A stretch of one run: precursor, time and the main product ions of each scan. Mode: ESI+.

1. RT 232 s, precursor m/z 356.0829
strong (>30%): 91.053 165.021 183.032 263.023
medium (5-30%): 92.057 110.972 144.980 147.008 172.972 190.985 191.034 209.048 217.013 235.028 253.037 271.048 281.033 299.042

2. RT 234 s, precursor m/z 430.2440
strong (>30%): 216.122
medium (5-30%): 99.043 102.090 115.037 123.115 159.063 217.126 242.138 430.243
weak (<5%): 81.069 160.066 203.053 247.058

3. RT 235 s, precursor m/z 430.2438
strong (>30%): 216.122
medium (5-30%): 115.038 123.115 159.064 217.126 228.064 242.137 247.061 430.239
weak (<5%): 81.068 91.053 99.043 102.089 124.117 162.052 210.053 283.050 394.107

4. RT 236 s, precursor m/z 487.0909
strong (>30%): 261.072
medium (5-30%): 91.053 247.056 262.074 281.031
weak (<5%): 165.022 183.032 217.017 235.027 263.021 271.049 353.069 397.045 487.088

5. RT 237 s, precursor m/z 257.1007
strong (>30%): 121.027 139.038
medium (5-30%): 105.032 123.043 140.040 151.037 153.052 167.069 181.049 211.056
weak (<5%): 109.026 122.030 127.038 137.060 147.042 152.039 165.053 229.069

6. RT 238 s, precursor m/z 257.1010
strong (>30%): 121.026 139.037 167.069
medium (5-30%): 105.033 123.042 140.040 151.037 153.054 165.054 181.047 211.061
weak (<5%): 95.045 109.027 111.040 122.030 137.057 147.043 229.066

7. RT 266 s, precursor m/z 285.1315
strong (>30%): 111.042
medium (5-30%): 69.033 129.053 137.056 157.087 201.056
weak (<5%): 113.058

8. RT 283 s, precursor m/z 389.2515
strong (>30%): 177.053 389.252
medium (5-30%): 219.064
weak (<5%): 203.069 223.097

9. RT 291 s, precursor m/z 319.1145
strong (>30%): 167.069
medium (5-30%): 151.037 152.045 168.070 189.051

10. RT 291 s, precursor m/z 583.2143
strong (>30%): 167.068 189.050 319.115
medium (5-30%): 168.072 190.052 287.088 320.116
weak (<5%): 319.065

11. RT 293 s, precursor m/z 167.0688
strong (>30%): 151.037 152.043
medium (5-30%): 81.031 108.020 109.026 137.019 167.069
weak (<5%): 124.049 153.049

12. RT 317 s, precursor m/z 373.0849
strong (>30%): 156.043 202.015 217.039
medium (5-30%): 128.048 146.059 158.060 203.019 219.037
weak (<5%): 107.072 129.052 135.065 157.049 174.017 204.011 216.031 218.042 341.052 356.089

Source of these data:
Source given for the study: food metagenome
Mass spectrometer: maXis
Sample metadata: method: C18 reverse phase UHPLC, ESI positive, Bruker maXis impact HD; setting: solid material, frozen; food category: food_source_plant; extract: ethanol-water (19:1); material: Hard_candy
Study: GFOP - Food - Beverage - Data set 1
Tags: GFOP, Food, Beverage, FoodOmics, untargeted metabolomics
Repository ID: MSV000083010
